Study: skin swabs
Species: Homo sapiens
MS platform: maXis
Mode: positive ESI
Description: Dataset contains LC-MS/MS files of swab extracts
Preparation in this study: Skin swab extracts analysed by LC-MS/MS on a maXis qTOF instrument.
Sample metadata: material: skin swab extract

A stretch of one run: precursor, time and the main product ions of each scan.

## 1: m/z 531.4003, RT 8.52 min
97.103 4
101.098 16
115.076 5
115.112 40
116.114 5
117.091 100
118.095 16
157.123 5
173.155 45
174.157 6
175.134 81
176.134 5
177.139 4
179.998 5
231.198 6
232.190 4
233.174 38
234.177 4
251.186 5
291.221 8
309.243 3
349.266 7
367.272 4
407.302 4
426.316 4
465.337 6
483.360 3
529.335 4

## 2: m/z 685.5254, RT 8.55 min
107.967 5
115.075 13
121.064 4
150.128 4
173.115 5
175.141 7
177.129 11
178.131 4
193.122 15
233.174 8
251.158 7
251.196 7
253.288 5
257.258 6
260.224 4
261.221 100
261.278 5
262.223 17
301.252 5
309.207 6
319.264 28
345.228 4
377.307 10
378.302 5
494.392 4
683.523 8
683.575 5
685.531 26

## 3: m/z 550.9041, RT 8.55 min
89.061 39
115.111 53
117.093 20
147.056 15
159.136 15
173.154 100
175.113 18
189.156 17
214.148 31
231.198 35
232.206 20
252.230 15
289.240 15
297.211 14
298.348 17
299.122 19
347.274 18
369.275 15
425.332 16
485.353 23
487.326 18
542.389 19
548.344 15
549.387 20

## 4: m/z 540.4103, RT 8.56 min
81.030 31
101.096 22
115.112 48
117.091 37
130.109 7
173.154 100
174.155 18
175.109 6
175.135 29
214.157 41
231.194 20
233.170 11
251.189 7
272.193 12
282.278 11
284.304 6
347.248 6
347.283 9
369.261 11
371.255 19
387.272 9
388.266 7
411.352 7
427.333 6
429.282 15
487.328 9
538.533 9
538.878 8

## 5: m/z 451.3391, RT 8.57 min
95.086 81
140.075 93
213.014 100
217.244 13
228.120 98
239.016 60
282.277 54
284.810 60
318.779 21
381.334 76
392.163 89
393.286 67
406.229 37
407.877 57

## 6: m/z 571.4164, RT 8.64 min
115.110 80
117.091 50
150.055 19
171.172 18
173.154 100
177.079 18
185.129 23
197.112 18
204.128 17
214.156 23
231.198 42
232.197 24
272.699 18
280.257 34
289.242 25
290.238 19
301.218 27
314.272 21
331.225 38
369.261 25
371.241 25
447.296 17
461.269 17
485.348 17
487.320 18
515.325 20
535.199 21
552.499 32

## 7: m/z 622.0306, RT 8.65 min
75.100 10
158.123 7
175.132 7
221.133 6
235.002 5
247.937 8
250.983 5
262.828 8
274.922 6
309.946 6
316.205 7
317.208 11
349.967 10
376.233 6
398.979 5
455.995 7
456.182 6
475.962 7
483.868 7
540.015 6
540.262 7
558.006 6
574.098 6
584.402 7
602.404 7
615.434 8
619.437 6
622.032 100

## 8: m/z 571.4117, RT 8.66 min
81.033 19
115.078 12
115.111 72
117.091 28
173.153 100
175.137 24
214.156 33
231.195 32
233.174 37
243.182 10
249.200 12
255.156 11
272.200 26
273.186 10
289.241 12
301.220 15
311.217 10
313.200 13
347.278 50
348.287 18
369.260 19
388.306 10
429.290 10
445.316 11
487.324 15
543.382 9
545.372 11
562.393 10

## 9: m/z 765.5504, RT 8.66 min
97.059 2
101.096 2
115.111 1
117.094 2
173.155 3
175.137 3
213.102 1
231.186 2
233.178 2
255.156 3
271.152 1
272.151 1
299.195 2
309.250 1
350.233 1
420.226 1
445.271 1
487.327 1
492.414 1
545.369 2
582.408 1
620.396 2
680.448 1
758.170 1
761.547 2
761.590 2
762.601 4
765.550 100

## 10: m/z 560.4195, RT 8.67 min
101.096 15
115.113 83
116.114 9
117.092 100
131.070 7
135.102 8
158.112 7
159.135 7
173.155 85
174.142 12
174.160 20
175.135 53
177.147 6
217.107 7
226.100 7
231.194 8
233.178 79
235.152 7
237.118 8
257.250 8
291.227 11
309.225 7
313.314 7
343.886 7
349.255 15
349.357 7
367.274 10
426.349 7

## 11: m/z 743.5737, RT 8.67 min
99.083 8
104.078 11
117.089 20
135.077 21
175.131 10
193.123 12
212.142 12
233.173 19
261.221 100
262.228 10
303.233 10
304.282 11
309.211 11
319.272 31
377.306 13
378.311 10
430.977 10
434.314 9
435.348 9
442.811 12
503.323 12
503.454 13
518.992 9
575.889 10
582.399 12
582.436 12
643.483 9
743.568 12

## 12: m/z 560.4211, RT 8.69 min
99.080 5
101.096 3
115.076 10
115.112 36
117.090 100
118.093 14
144.075 3
157.126 6
173.116 3
173.154 46
174.157 8
175.134 72
231.194 6
233.175 33
234.174 3
262.191 3
289.238 3
291.218 14
292.227 5
309.228 4
349.257 8
350.262 6
367.272 3
407.307 6
465.342 4
466.353 3
523.370 4
557.435 3

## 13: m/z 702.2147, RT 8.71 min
207.036 28
215.178 16
223.064 94
225.043 27
261.146 16
266.994 17
281.049 58
285.014 30
286.012 18
297.080 24
299.064 30
301.054 16
341.018 54
342.025 18
355.069 78
356.061 21
357.073 17
359.030 19
371.104 100
372.101 79
373.104 18
413.263 17
429.096 40
445.120 49
446.113 20
447.114 22
535.397 28
669.197 19

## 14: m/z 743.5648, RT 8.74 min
115.076 12
127.152 7
159.085 7
175.131 16
177.128 17
193.134 8
230.194 8
233.167 10
259.085 7
261.223 100
262.223 9
302.252 9
309.207 25
319.264 83
320.265 10
368.249 8
377.299 12
377.333 7
378.340 9
407.300 7
427.298 7
435.345 8
440.308 9
493.413 12
515.896 8
569.436 7
737.502 10
743.572 36

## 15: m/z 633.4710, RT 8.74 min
85.098 11
117.094 8
169.972 11
175.134 9
229.138 9
247.090 12
253.047 10
265.156 8
344.031 8
353.265 8
355.276 8
373.926 10
381.176 10
382.311 10
388.228 10
417.755 9
452.699 11
465.019 6
470.992 7
494.841 8
505.327 7
506.319 6
507.322 7
563.713 8
612.402 8
631.434 8
631.494 12
633.469 100

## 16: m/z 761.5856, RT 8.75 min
87.086 2
102.066 2
155.110 2
161.120 3
175.135 9
194.132 2
196.866 2
201.147 2
233.175 4
234.179 2
251.202 3
257.251 3
261.219 5
262.191 4
279.700 3
291.217 4
319.270 3
345.264 2
350.255 2
383.747 2
439.200 3
593.437 2
722.020 2
735.966 2
743.561 3
758.636 3
759.571 3
761.576 100

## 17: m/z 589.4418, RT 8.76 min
117.089 34
141.162 17
173.152 15
175.130 15
177.109 8
215.088 10
218.940 10
228.130 8
232.142 13
249.046 10
251.178 11
263.073 8
285.284 11
342.217 8
350.264 6
351.244 6
367.277 7
374.187 9
375.204 12
382.751 7
407.302 9
427.143 11
463.301 11
483.369 10
586.393 13
587.486 11
587.547 61
589.437 100

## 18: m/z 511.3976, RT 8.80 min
117.092 10
141.174 5
191.126 3
201.160 5
228.113 6
254.244 6
265.254 2
268.166 2
365.027 2
367.291 5
387.228 4
410.407 7
426.792 3
453.785 5
471.786 5
477.470 5
508.455 3
508.542 5
509.197 4
509.266 4
509.861 5
511.396 100

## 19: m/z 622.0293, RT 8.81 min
115.114 7
117.089 8
161.121 6
169.190 5
227.158 5
228.152 6
269.947 4
283.265 4
293.242 5
310.021 10
311.954 5
315.232 5
330.191 4
330.740 8
331.222 6
345.214 6
368.430 5
373.968 6
383.343 5
383.805 6
417.260 4
433.988 5
540.018 13
559.051 5
559.516 4
560.534 5
563.379 5
622.028 100

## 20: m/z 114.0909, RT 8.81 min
95.062 16
114.093 100

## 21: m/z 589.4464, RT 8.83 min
97.104 10
101.091 11
115.113 60
117.090 87
117.118 9
141.158 7
142.093 7
158.120 12
173.155 78
174.153 19
174.997 9
175.131 100
177.148 7
231.194 7
231.916 8
233.174 33
289.244 8
291.218 41
349.253 29
350.252 11
381.242 7
430.916 7
513.409 9
542.974 7
546.966 7
562.259 7
587.522 11
587.559 10

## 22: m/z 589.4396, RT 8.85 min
81.077 4
101.098 5
102.101 4
109.100 4
115.071 13
115.113 77
116.120 4
116.903 4
117.091 100
117.127 4
118.095 6
135.105 4
141.168 4
173.155 91
174.158 16
175.133 78
176.138 9
203.161 5
231.156 5
231.196 12
233.176 37
234.182 6
235.177 5
291.215 10
349.257 8
349.332 4
407.300 12
587.553 4

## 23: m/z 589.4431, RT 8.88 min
101.094 8
115.074 5
115.112 73
117.090 100
118.100 4
156.138 3
157.124 5
171.146 3
173.153 69
174.153 12
175.133 57
176.137 7
189.150 3
204.169 3
231.160 6
231.196 17
232.201 4
233.174 50
234.179 7
289.236 4
291.215 22
307.214 4
307.254 3
349.255 11
367.267 4
407.295 6
407.324 5
587.547 10

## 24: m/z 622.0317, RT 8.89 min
101.094 10
115.106 9
160.141 7
173.156 26
175.127 7
175.163 8
209.944 7
227.989 8
249.210 9
249.923 7
267.938 10
270.000 7
274.927 6
288.956 7
291.217 11
312.258 6
327.195 7
331.953 7
350.256 6
352.942 6
415.974 6
480.716 7
540.019 7
541.035 6
558.035 6
619.396 7
620.402 7
622.030 100

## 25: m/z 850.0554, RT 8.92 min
127.062 11
175.159 10
175.996 12
236.148 13
258.958 11
269.829 13
278.224 11
304.181 10
311.249 12
358.199 14
379.163 15
489.346 10
517.333 13
525.025 9
547.347 11
548.344 14
553.348 10
611.928 10
675.979 25
682.396 9
732.534 10
774.585 10
808.003 100
808.173 10
809.008 41
839.566 12
847.618 16
850.045 24

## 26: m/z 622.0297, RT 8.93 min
101.115 5
107.964 6
115.107 14
117.095 7
141.161 7
155.104 6
173.156 11
227.925 7
309.224 7
319.226 6
323.018 5
351.960 8
371.981 5
401.735 6
475.997 13
539.997 9
540.029 10
558.007 8
559.003 8
560.518 8
564.635 5
581.046 5
603.471 6
619.438 7
619.909 10
620.396 5
620.444 7
622.032 100

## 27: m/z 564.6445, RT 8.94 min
170.075 3
171.125 2
171.170 2
185.155 2
226.104 2
281.297 3
281.860 3
282.286 4
293.177 2
299.311 5
300.315 5
309.314 2
309.339 2
310.310 18
325.326 2
327.330 4
335.253 2
343.320 2
375.234 2
375.312 2
394.295 1
462.661 1
517.409 1
521.774 2
525.034 1
530.128 2
545.376 4
564.644 100

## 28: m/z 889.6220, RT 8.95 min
157.123 2
176.094 2
227.197 2
240.041 2
284.117 2
305.162 2
309.273 1
338.248 2
413.281 2
435.273 1
460.062 1
584.977 2
658.921 1
679.468 1
689.448 4
721.553 2
725.322 3
748.130 2
758.519 2
810.585 2
815.605 1
819.598 2
833.551 2
885.670 2
885.773 2
886.651 2
887.069 1
889.622 100

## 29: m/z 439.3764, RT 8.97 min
95.085 9
165.166 9
198.857 9
229.123 8
248.030 7
331.264 8
357.971 5
379.031 11
437.423 11
439.380 100

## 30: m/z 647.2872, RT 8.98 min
117.086 8
146.109 11
153.029 10
175.137 17
190.897 7
199.200 8
241.943 6
253.173 3
263.986 7
307.201 4
310.229 4
393.301 8
405.241 5
407.311 5
463.391 4
479.372 100
480.368 18
480.459 5
482.263 5
519.304 6
564.345 10
565.352 5
619.840 4
629.457 5
644.482 7
644.594 7
645.363 9
645.474 9
